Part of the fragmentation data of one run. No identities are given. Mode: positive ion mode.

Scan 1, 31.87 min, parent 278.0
| m/z | rel. int. |
|---|---|
| 276.7 | 6 |
| 277.1 | 100 |
| 277.3 | 23 |
| 277.9 | 19 |
| 278.2 | 13 |

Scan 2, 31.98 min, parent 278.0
| m/z | rel. int. |
|---|---|
| 276.1 | 28 |
| 278.1 | 100 |
| 278.3 | 14 |

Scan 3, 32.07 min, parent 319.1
| m/z | rel. int. |
|---|---|
| 317.2 | 51 |
| 319.1 | 100 |

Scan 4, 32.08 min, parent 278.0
| m/z | rel. int. |
|---|---|
| 276.1 | 45 |
| 278.1 | 100 |
| 278.3 | 29 |

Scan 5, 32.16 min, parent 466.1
| m/z | rel. int. |
|---|---|
| 464.2 | 100 |
| 466.2 | 85 |

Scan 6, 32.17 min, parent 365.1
| m/z | rel. int. |
|---|---|
| 363.2 | 56 |
| 365.2 | 100 |

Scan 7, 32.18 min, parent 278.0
| m/z | rel. int. |
|---|---|
| 276.2 | 32 |
| 277.9 | 80 |
| 278.2 | 100 |
| 278.3 | 14 |

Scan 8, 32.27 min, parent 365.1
| m/z | rel. int. |
|---|---|
| 363.1 | 54 |
| 363.3 | 11 |
| 365.2 | 100 |

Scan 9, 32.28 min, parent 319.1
| m/z | rel. int. |
|---|---|
| 317.1 | 7 |
| 319.2 | 100 |

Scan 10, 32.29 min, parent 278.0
| m/z | rel. int. |
|---|---|
| 275.6 | 7 |
| 276.1 | 26 |
| 277.8 | 38 |
| 278.2 | 100 |

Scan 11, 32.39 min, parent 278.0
| m/z | rel. int. |
|---|---|
| 275.6 | 9 |
| 276.1 | 34 |
| 278.2 | 100 |

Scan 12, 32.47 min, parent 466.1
| m/z | rel. int. |
|---|---|
| 464.2 | 51 |
| 465.8 | 71 |
| 466.3 | 100 |

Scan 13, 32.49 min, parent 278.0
| m/z | rel. int. |
|---|---|
| 276.1 | 51 |
| 278.1 | 100 |

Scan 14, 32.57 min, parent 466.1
| m/z | rel. int. |
|---|---|
| 463.9 | 8 |
| 464.2 | 64 |
| 465.8 | 88 |
| 466.2 | 100 |

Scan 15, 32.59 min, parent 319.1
| m/z | rel. int. |
|---|---|
| 317.1 | 43 |
| 317.4 | 5 |
| 319.0 | 100 |

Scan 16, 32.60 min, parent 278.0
| m/z | rel. int. |
|---|---|
| 276.1 | 41 |
| 278.1 | 100 |

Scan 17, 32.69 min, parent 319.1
| m/z | rel. int. |
|---|---|
| 317.1 | 53 |
| 319.1 | 100 |
| 319.2 | 20 |

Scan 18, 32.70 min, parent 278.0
| m/z | rel. int. |
|---|---|
| 276.1 | 17 |
| 278.0 | 100 |
| 278.3 | 30 |

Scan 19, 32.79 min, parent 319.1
| m/z | rel. int. |
|---|---|
| 317.0 | 10 |
| 319.1 | 100 |

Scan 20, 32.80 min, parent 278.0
| m/z | rel. int. |
|---|---|
| 276.0 | 51 |
| 276.3 | 14 |
| 278.2 | 100 |

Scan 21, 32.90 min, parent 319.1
| m/z | rel. int. |
|---|---|
| 317.0 | 12 |
| 319.1 | 100 |

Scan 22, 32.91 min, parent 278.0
| m/z | rel. int. |
|---|---|
| 276.0 | 66 |
| 276.3 | 60 |
| 278.0 | 42 |
| 278.2 | 100 |

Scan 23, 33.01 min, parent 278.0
| m/z | rel. int. |
|---|---|
| 276.3 | 67 |
| 276.4 | 15 |
| 277.9 | 100 |
| 278.2 | 57 |

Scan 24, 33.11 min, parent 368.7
| m/z | rel. int. |
|---|---|
| 159.1 | 1 |
| 169.1 | 1 |
| 175.1 | 2 |
| 179.1 | 3 |
| 203.0 | 2 |
| 207.0 | 1 |
| 209.1 | 3 |
| 225.1 | 1 |
| 237.2 | 2 |
| 239.1 | 1 |
| 242.2 | 1 |
| 249.0 | 1 |
| 251.0 | 1 |
| 277.2 | 1 |
| 293.3 | 1 |
| 294.1 | 1 |
| 308.1 | 1 |
| 309.1 | 2 |
| 349.2 | 4 |
| 350.1 | 1 |
| 351.3 | 2 |
| 368.4 | 100 |

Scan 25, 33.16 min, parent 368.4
| m/z | rel. int. |
|---|---|
| 111.3 | 1 |
| 123.3 | 1 |
| 177.0 | 1 |
| 195.1 | 1 |
| 209.0 | 3 |
| 211.0 | 1 |
| 231.1 | 2 |
| 235.1 | 2 |
| 237.1 | 1 |
| 258.1 | 2 |
| 265.1 | 1 |
| 279.2 | 1 |
| 281.2 | 2 |
| 281.9 | 1 |
| 298.2 | 2 |
| 309.2 | 1 |
| 331.1 | 2 |
| 349.3 | 1 |
| 349.6 | 1 |
| 350.3 | 2 |
| 355.1 | 1 |
| 368.4 | 100 |

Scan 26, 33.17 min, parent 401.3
| m/z | rel. int. |
|---|---|
| 137.2 | 35 |
| 152.7 | 22 |
| 194.9 | 28 |
| 197.0 | 25 |
| 208.8 | 28 |
| 213.0 | 34 |
| 227.1 | 23 |
| 253.1 | 31 |
| 260.9 | 26 |
| 271.0 | 59 |
| 283.2 | 44 |
| 311.3 | 51 |
| 313.1 | 48 |
| 323.1 | 27 |
| 327.1 | 100 |
| 328.2 | 33 |
| 341.0 | 24 |
| 359.3 | 27 |
| 369.1 | 23 |
| 382.1 | 26 |
| 383.2 | 61 |
| 400.9 | 32 |

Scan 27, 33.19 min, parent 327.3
| m/z | rel. int. |
|---|---|
| 122.7 | 13 |
| 123.2 | 55 |
| 123.6 | 5 |
| 167.2 | 27 |
| 197.1 | 100 |
| 197.5 | 7 |
| 253.1 | 30 |

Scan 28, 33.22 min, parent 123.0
| m/z | rel. int. |
|---|---|
| 122.2 | 8 |
| 123.2 | 100 |

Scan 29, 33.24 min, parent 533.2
| m/z | rel. int. |
|---|---|
| 180.9 | 40 |
| 195.0 | 38 |
| 197.1 | 95 |
| 237.1 | 69 |
| 251.1 | 68 |
| 253.0 | 48 |
| 255.1 | 58 |
| 268.2 | 40 |
| 269.0 | 43 |
| 271.1 | 100 |
| 285.1 | 51 |
| 311.1 | 43 |
| 325.3 | 46 |
| 345.1 | 83 |
| 356.9 | 48 |
| 358.3 | 46 |
| 359.1 | 54 |
| 369.2 | 37 |
| 403.2 | 51 |
| 459.1 | 100 |
| 461.2 | 45 |
| 514.5 | 38 |

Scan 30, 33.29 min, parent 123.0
| m/z | rel. int. |
|---|---|
| 96.1 | 1 |
| 123.2 | 100 |

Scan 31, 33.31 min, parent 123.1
| m/z | rel. int. |
|---|---|
| 95.5 | 3 |
| 123.3 | 100 |

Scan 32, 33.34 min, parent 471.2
| m/z | rel. int. |
|---|---|
| 194.9 | 31 |
| 209.0 | 100 |
| 223.0 | 31 |
| 237.0 | 44 |
| 249.1 | 38 |
| 253.0 | 49 |
| 269.0 | 52 |
| 283.1 | 47 |
| 297.1 | 36 |
| 307.2 | 41 |
| 311.1 | 83 |
| 323.1 | 48 |
| 341.2 | 35 |
| 351.3 | 32 |
| 371.2 | 40 |
| 385.0 | 38 |
| 410.3 | 29 |
| 425.1 | 42 |
| 434.6 | 31 |
| 435.2 | 68 |
| 452.2 | 59 |
| 453.2 | 95 |

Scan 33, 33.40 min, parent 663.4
| m/z | rel. int. |
|---|---|
| 285.0 | 9 |
| 290.8 | 12 |
| 310.9 | 10 |
| 338.3 | 9 |
| 343.1 | 10 |
| 357.2 | 28 |
| 358.1 | 9 |
| 385.0 | 24 |
| 413.1 | 11 |
| 445.1 | 12 |
| 461.2 | 11 |
| 473.1 | 9 |
| 488.5 | 15 |
| 489.1 | 18 |
| 495.3 | 20 |
| 517.3 | 11 |
| 551.3 | 100 |
| 551.7 | 16 |
| 575.1 | 10 |
| 589.1 | 24 |
| 607.4 | 77 |
| 607.8 | 20 |

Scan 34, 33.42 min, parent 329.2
| m/z | rel. int. |
|---|---|
| 99.4 | 7 |
| 123.2 | 15 |
| 170.4 | 6 |
| 174.9 | 21 |
| 177.0 | 10 |
| 181.0 | 23 |
| 216.9 | 10 |
| 250.9 | 73 |
| 251.3 | 8 |
| 252.0 | 16 |
| 253.0 | 100 |
| 253.4 | 10 |
| 254.0 | 17 |
| 255.1 | 61 |
| 256.0 | 6 |
| 269.9 | 6 |
| 293.1 | 6 |
| 310.1 | 16 |
| 311.2 | 11 |
| 316.8 | 6 |
| 329.2 | 96 |
| 329.6 | 14 |

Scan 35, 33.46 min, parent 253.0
| m/z | rel. int. |
|---|---|
| 99.2 | 100 |
| 99.7 | 9 |
| 175.1 | 62 |
| 175.4 | 51 |
| 176.9 | 19 |

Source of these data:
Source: Heteropterys umbellata
Mass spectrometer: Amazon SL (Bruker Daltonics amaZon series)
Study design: Stems (bark) and leaves of Heteropterys umbellata collected in two Brazilian states were extracted and analysed by LC-MS/MS in MRM mode to quantify isolated compounds. Runs also cover method validation: linearity, recovery and blanks.
Sample: material: leaves; method: LC-MS/MS MRM positive mode, ion trap; extract: 80% ethanol
Title: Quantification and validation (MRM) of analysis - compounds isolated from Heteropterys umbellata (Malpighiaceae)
